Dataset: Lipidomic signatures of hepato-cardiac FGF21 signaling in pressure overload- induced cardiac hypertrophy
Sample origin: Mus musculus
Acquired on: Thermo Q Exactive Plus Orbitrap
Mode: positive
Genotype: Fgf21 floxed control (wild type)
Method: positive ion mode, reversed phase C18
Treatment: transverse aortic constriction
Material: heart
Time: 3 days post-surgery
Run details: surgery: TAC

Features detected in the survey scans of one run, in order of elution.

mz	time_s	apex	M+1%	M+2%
432.2381	998	1.3e5	-	-
560.3794	998	1.2e5	-	-
508.3483	998	1.2e5	-	-
546.3638	998	1.2e5	-	-
396.4563	998	1.2e5	-	-
430.3890	998	1.1e5	-	-
346.2585	998	1.1e5	-	-
961.8188	1000	7.5e5	-	-
894.8490	1000	7.1e5	-	-
982.8527	1000	6.7e5	-	-
556.4424	1000	1.4e5	-	-
912.8358	1002	8.1e5	64	-
1090.9731	1002	5.1e5	77	-
1066.9702	1002	3.8e5	85	-
987.8323	1002	2.1e5	-	-
1103.9765	1002	1.7e5	-	-
1058.9100	1002	1.6e5	-	-
1050.9415	1004	1.2e6	65	-
1048.9266	1004	9.1e5	-	-
1022.9102	1004	9.0e5	-	-
1076.9575	1004	6.4e5	70	-
708.5120	1004	9.2e4	-	-
866.8177	1006	5.3e5	-	-
914.8544	1008	4.5e5	62	-
964.8409	1010	1.2e6	54	-
1034.9455	1010	5.9e5	73	-
1048.9621	1010	5.1e5	-	-
619.6025	1010	4.6e5	-	-
1026.9425	1013	1.5e6	67	-
990.9408	1013	1.4e6	74	-
984.8709	1013	1.3e6	-	-
963.8348	1013	1.1e6	-	-
1054.9732	1013	1.0e6	70	-
1068.9888	1013	8.7e5	76	-
989.8509	1013	3.6e5	-	-
452.3217	1013	7.1e4	-	-
213.1595	1013	6.7e4	-	-
283.1537	1013	6.6e4	-	-
993.9029	1015	4.2e5	36	-
1061.9276	1015	2.1e5	-	-
414.2849	1015	1.2e5	-	-
966.8816	1016	1.2e6	62	-
940.8679	1016	7.5e5	58	-
982.9165	1016	2.1e5	-	-
1024.9614	1016	1.3e5	-	-
1034.9112	1017	1.4e6	74	-
1076.9594	1017	4.3e5	76	-
1104.9898	1017	2.5e5	73	-
1120.0089	1017	2.0e5	53	-
176.1393	1017	6.2e4	-	-
1079.9773	1018	2.8e5	77	-
973.8743	1018	9.1e4	-	-
236.1644	1018	8.3e4	-	-
1010.9106	1019	1.0e6	69	-
998.9115	1019	6.1e5	-	-
951.8362	1019	2.0e5	78	-
1095.0038	1019	1.9e5	78	-
625.6443	1019	7.5e4	-	-
864.8389	1021	1.4e6	-	-
920.8650	1021	1.3e6	60	-
890.8545	1021	1.3e6	62	15
942.8860	1021	1.3e6	66	23
591.5718	1021	8.1e5	-	-
932.9017	1021	4.8e5	62	-
986.9466	1021	3.1e5	-	-
894.8493	1021	2.7e5	68	-
974.9474	1021	2.6e5	-	-
977.8515	1021	1.8e5	-	-
612.5567	1021	7.0e4	-	-
916.8702	1022	1.5e6	69	22
958.9173	1022	5.1e5	76	-
1019.9196	1022	4.5e5	-	-
1037.9298	1022	4.0e5	-	-
1000.9636	1022	3.0e5	-	-
619.6032	1022	2.4e5	-	-
617.5873	1022	2.2e5	-	-
1108.0088	1022	9.9e4	-	-
540.5355	1022	7.6e4	-	-
187.0614	1022	7.3e4	-	-
1062.9779	1023	1.9e5	69	-
992.9010	1024	9.9e5	71	-
993.8741	1024	1.3e5	-	-
1012.9268	1025	1.1e6	76	-
966.8852	1025	8.2e5	66	-
1054.9744	1025	3.8e5	-	-
1083.0052	1025	2.3e5	79	-
1097.0208	1025	2.1e5	68	-
1036.9615	1025	1.9e5	69	-
565.5672	1025	6.5e4	-	-
965.8509	1027	9.2e5	68	23
1024.9263	1027	1.5e5	-	-
736.5433	1027	9.2e4	-	-
908.8644	1027	1.3e6	66	-
1018.9736	1027	9.7e5	72	-
961.8782	1027	7.9e5	-	-
950.9122	1027	3.9e5	-	-
939.8355	1027	3.3e5	-	-
834.8275	1027	2.9e5	52	-
992.9587	1027	2.6e5	-	-
1021.9357	1027	1.3e5	-	-
332.2083	1027	1.0e5	-	-
1071.0051	1028	1.5e6	74	26
991.8668	1028	5.7e5	59	-
994.9141	1028	3.8e5	71	-
969.9042	1030	2.2e5	-	-
1010.9473	1030	1.1e5	-	-
860.8436	1030	1.1e5	-	-
1038.9760	1030	6.3e4	-	-
1026.9432	1032	1.4e5	-	-
918.8857	1033	1.5e6	65	23
944.9014	1033	1.0e6	66	20
960.9330	1033	6.7e5	61	-
1017.9623	1033	5.5e5	-	-
645.6185	1033	4.8e5	-	-
970.9166	1033	4.0e5	71	-
988.9628	1033	4.0e5	-	-
986.9486	1033	3.9e5	74	-
1002.9794	1033	3.4e5	79	-
1038.9428	1033	3.0e5	76	-
1014.9794	1033	2.2e5	72	-
1028.9948	1033	2.2e5	74	-
979.8673	1033	1.5e5	-	-
892.8701	1034	9.7e5	63	-
948.8962	1034	8.5e5	64	-
619.6031	1034	7.5e5	-	-
1000.9274	1034	6.4e5	75	-
934.9175	1034	5.2e5	57	-
922.8806	1034	2.1e5	65	-
1085.0216	1037	2.4e5	81	-
1056.9911	1038	4.0e5	79	-
1040.9589	1039	2.1e5	78	-
1059.0055	1040	1.3e6	71	25
1073.0212	1040	1.3e6	72	28
1014.9433	1040	1.1e6	75	-
1004.9592	1040	8.6e5	74	28
1047.0053	1040	5.5e5	81	31
993.8829	1040	3.9e5	68	-
1099.0374	1040	2.6e5	75	-
1029.9575	1040	2.3e5	-	-
967.8675	1040	1.7e5	-	-
936.8963	1041	4.6e5	58	-
862.8592	1041	3.6e5	54	-
978.9435	1041	1.9e5	-	-
1022.9484	1041	1.0e5	-	-
996.9316	1043	1.0e5	63	-
1002.9435	1045	6.6e5	64	-
972.9328	1045	3.3e5	67	-
1028.9592	1045	1.5e5	-	-
1014.9803	1045	1.4e5	75	-
673.6502	1045	1.3e5	61	-
1043.0109	1045	8.7e4	-	-
1057.0266	1045	8.0e4	-	-
946.9173	1046	7.0e5	61	23
976.9278	1046	3.7e5	67	-
988.9647	1046	2.9e5	77	-
1016.9944	1046	1.8e5	74	-
1031.0108	1046	1.6e5	71	-
950.9123	1046	1.3e5	69	-
920.9013	1047	4.8e5	66	-
962.9488	1047	2.4e5	62	-
647.6344	1047	2.3e5	53	-
1195.1257	1048	9.5e5	93	45
1004.9947	1048	1.4e5	-	-
1042.9747	1050	2.3e5	82	-
1127.0689	1050	7.3e4	-	-
1113.0530	1050	7.1e4	-	-
1210.1787	1050	6.4e4	88	-
1085.0224	1051	1.0e5	71	-
1016.9589	1051	1.2e6	70	24
1059.0068	1051	4.4e5	83	-
1101.0532	1051	2.8e5	76	-
1087.0372	1051	2.4e5	77	-
1068.9905	1051	1.1e5	-	-
990.9432	1052	8.9e5	65	22
1032.9909	1052	3.7e5	67	-
1075.0372	1052	2.2e5	71	-
964.9276	1053	1.4e5	75	-
890.8905	1054	6.5e5	68	21
562.4031	1054	7.1e4	-	-
371.1625	1056	7.0e4	-	-
1030.9748	1057	1.8e5	73	-
1000.9643	1057	7.8e4	-	-
1056.9905	1057	6.7e4	-	-
1004.9590	1057	1.2e5	71	-
344.2066	1057	6.6e4	-	-
974.9486	1058	1.7e5	74	-
990.9805	1059	8.3e4	-	-
948.9325	1060	1.5e5	-	-
676.6722	1061	8.4e4	-	-
1239.2133	1061	7.6e4	-	-
753.5689	1061	6.3e4	-	-
1044.9900	1062	3.2e5	75	31
1087.0381	1062	1.2e5	-	-
786.7007	1062	8.9e4	-	-
1097.0215	1062	3.4e5	78	-
1071.0057	1062	1.5e5	67	-
403.2885	1062	6.5e4	-	-
1018.9745	1063	2.6e5	82	-
1167.0974	1063	9.6e4	-	-
1123.0377	1064	3.6e5	84	-
1149.0534	1066	6.9e4	-	-
1085.0217	1068	9.1e4	86	-
1111.0377	1068	3.0e5	88	-
1175.0667	1068	8.5e4	-	-
1137.0534	1069	1.4e5	-	-
1099.0372	1073	2.6e5	71	37
1073.0217	1073	1.2e5	-	-
1125.0531	1074	1.1e6	79	-
1167.1008	1074	3.4e5	-	-
1195.1309	1074	2.9e5	82	-
1209.1467	1074	2.5e5	81	-
1047.0056	1074	1.3e5	-	-
1331.2506	1075	1.3e6	101	51
1151.0689	1075	3.1e5	92	-
1177.0835	1077	8.4e4	-	-
1113.0532	1077	2.6e5	78	-
1139.0691	1078	3.8e5	81	37
1183.1298	1078	8.7e4	86	-
350.2533	1079	7.4e4	-	-
1203.0973	1079	7.0e4	-	-
422.2696	1081	7.4e4	-	-
1127.0691	1082	6.4e5	83	36
1169.1170	1082	2.7e5	84	-
1211.1621	1082	1.7e5	84	-
1153.0848	1083	6.7e5	82	41
1195.1324	1083	2.7e5	90	73
1101.0533	1083	2.1e5	80	-
1237.1783	1083	1.8e5	90	-
1223.1622	1083	1.8e5	-	-
332.2092	1083	7.2e4	-	-
298.2222	1083	6.3e4	-	-
187.1053	1086	7.3e4	-	-
1141.0845	1087	3.0e5	87	38
1183.1273	1087	1.4e5	-	-
1167.1003	1088	1.8e5	82	-
1209.1472	1088	8.0e4	-	-
186.1852	1089	7.1e4	-	-
476.3583	1090	6.8e4	-	-
490.3740	1090	6.7e4	-	-
1155.1000	1092	5.8e5	79	35
1197.1476	1092	2.2e5	84	-
1225.1774	1092	1.4e5	82	-
1239.1933	1092	1.4e5	88	-
1181.1155	1093	2.8e5	102	-
1129.0843	1093	1.9e5	76	-
1223.1631	1093	1.0e5	92	-
428.2644	1094	6.5e4	-	-
450.3577	1094	1.2e5	-	-
446.3478	1095	7.1e4	-	-
475.2888	1095	7.0e4	-	-
1169.1159	1096	1.8e5	84	-
414.3577	1098	6.4e4	-	-
1183.1313	1101	2.8e5	83	-
1226.1819	1101	7.5e4	-	-
1209.1470	1102	1.3e5	79	-
1157.1157	1102	1.3e5	77	-
187.1441	1102	7.0e4	-	-
358.2950	1102	6.3e4	-	-
478.3377	1103	1.0e5	-	-
436.2853	1103	6.6e4	-	-
181.1223	1104	9.0e4	-	-
517.3358	1105	8.5e4	-	-
1197.1469	1105	7.8e4	-	-
227.2005	1105	7.3e4	-	-
534.3278	1106	7.3e4	-	-
204.1383	1106	7.1e4	-	-
456.2957	1106	6.2e4	-	-
378.2482	1107	1.9e5	-	-
723.5310	1107	1.4e5	-	-
408.2536	1107	8.3e4	-	-
318.3152	1108	1.7e5	-	-
486.3432	1108	1.2e5	-	-
195.1380	1109	1.2e5	-	-
422.3112	1109	6.5e4	-	-
1211.1629	1110	1.2e5	89	-
336.2007	1110	8.2e4	-	-
604.4061	1110	7.1e4	-	-
792.5692	1110	9.4e4	-	-
705.5190	1110	8.0e4	-	-
308.1854	1110	7.9e4	-	-
255.1589	1110	6.8e4	-	-
546.4003	1111	1.7e5	-	-
364.2688	1111	6.8e4	-	-
462.3425	1112	1.0e5	-	-
388.3056	1112	7.7e4	-	-
588.4110	1112	6.1e4	-	-
558.3644	1112	6.0e4	-	-
466.4104	1113	8.2e4	-	-
502.3738	1114	1.5e5	-	-
472.3272	1114	1.2e5	-	-
500.3223	1114	8.5e4	-	-
209.1172	1114	7.0e4	-	-
618.4218	1114	6.2e4	-	-
516.3323	1115	2.5e5	-	-
660.4898	1115	2.4e5	-	-
430.3162	1115	1.8e5	-	-
570.4580	1115	1.6e5	-	-
578.3902	1115	8.1e4	-	-
522.3640	1115	7.6e4	-	-
463.3097	1115	6.6e4	-	-
450.2699	1115	6.1e4	-	-
402.2848	1116	2.9e5	-	-
458.3112	1116	1.6e5	-	-
320.2065	1116	1.4e5	-	-
600.4688	1116	9.2e4	-	-
400.3056	1116	8.9e4	-	-
171.1015	1116	7.7e4	-	-
500.3590	1116	7.3e4	-	-
536.3435	1116	7.3e4	-	-
486.3713	1116	7.1e4	-	-
488.3008	1116	7.1e4	-	-
308.2064	1116	6.5e4	-	-
448.3267	1116	2.0e5	-	-
370.2585	1116	1.3e5	-	-
479.3927	1116	9.4e4	-	-
358.2226	1116	8.7e4	-	-
235.1691	1116	7.8e4	-	-
288.2530	1116	7.6e4	-	-
512.5041	1116	7.1e4	-	-
406.2436	1116	6.6e4	-	-
458.2749	1116	6.3e4	-	-
398.2901	1116	6.2e4	-	-
430.2799	1117	1.8e5	-	-
518.3691	1117	1.1e5	-	-
501.3997	1117	9.0e4	-	-
244.1906	1117	9.0e4	-	-
269.2473	1117	7.1e4	-	-
384.3470	1117	6.8e4	-	-
584.4738	1118	8.7e4	-	-
564.3746	1118	8.2e4	-	-
476.2856	1118	7.8e4	-	-
515.4245	1119	9.0e5	-	-
238.2124	1119	2.4e5	-	-
428.3007	1119	1.2e5	-	-
219.1379	1119	8.1e4	-	-
419.2834	1119	7.6e4	-	-
440.3580	1120	3.6e5	-	-
486.3557	1120	3.3e5	-	-
372.2741	1120	1.8e5	-	-
532.3485	1120	1.1e5	-	-
442.3164	1120	9.1e4	-	-
165.0910	1120	8.8e4	-	-
506.3691	1120	8.3e4	-	-
658.5108	1120	8.2e4	-	-
422.3838	1120	7.6e4	-	-
486.3065	1120	7.4e4	-	-
278.1749	1120	7.2e4	-	-
212.1281	1120	7.0e4	-	-
260.1491	1120	7.0e4	-	-
779.5935	1120	7.0e4	-	-
574.3952	1120	6.6e4	-	-
477.3253	1120	6.1e4	-	-
572.4372	1121	3.6e5	32	-
502.4119	1121	3.5e5	-	-
473.3773	1121	3.3e5	38	-
616.4635	1121	3.2e5	-	-
404.2640	1121	3.0e5	-	-
530.4434	1121	1.5e5	-	-
179.1066	1121	1.3e5	-	-
543.4558	1121	1.1e5	-	-
441.3720	1121	7.7e4	-	-
480.3170	1121	7.2e4	-	-
514.3379	1121	6.7e4	-	-
544.3487	1121	6.6e4	-	-
515.4161	1121	6.5e4	-	-
252.2280	1122	2.5e5	-	-
386.2899	1122	1.3e5	-	-
455.3878	1122	7.5e4	-	-
445.3458	1122	6.8e4	-	-
628.5001	1122	6.5e4	-	-
506.4206	1122	6.9e4	-	-
151.1117	1122	6.2e4	-	-
214.1938	1122	6.1e4	-	-
432.2955	1124	3.2e5	-	-
227.1277	1124	1.1e5	-	-
634.4530	1124	1.1e5	-	-
160.0863	1124	8.3e4	-	-
325.2012	1124	6.2e4	-	-
574.3590	1124	6.1e4	-	-
516.4278	1125	3.0e5	-	-
228.1957	1125	1.5e5	-	-
341.3045	1125	1.3e5	-	-
197.1172	1125	8.1e4	-	-
402.3212	1125	7.2e4	-	-
612.5569	1125	7.1e4	-	-
215.1277	1125	6.2e4	-	-
460.3268	1126	2.1e5	-	-
226.1800	1126	1.9e5	-	-
617.4668	1126	1.0e5	-	-
416.2148	1126	9.3e4	-	-
155.1066	1126	8.4e4	-	-
456.3320	1126	6.1e4	-	-
562.3589	1127	9.7e4	-	-
250.1436	1127	7.7e4	-	-
392.2277	1127	7.5e4	-	-
487.3930	1128	7.5e5	34	-
338.3411	1128	4.5e5	-	-
388.2690	1128	3.6e5	-	-
362.2531	1128	2.4e5	-	-
500.3713	1128	2.2e5	-	-
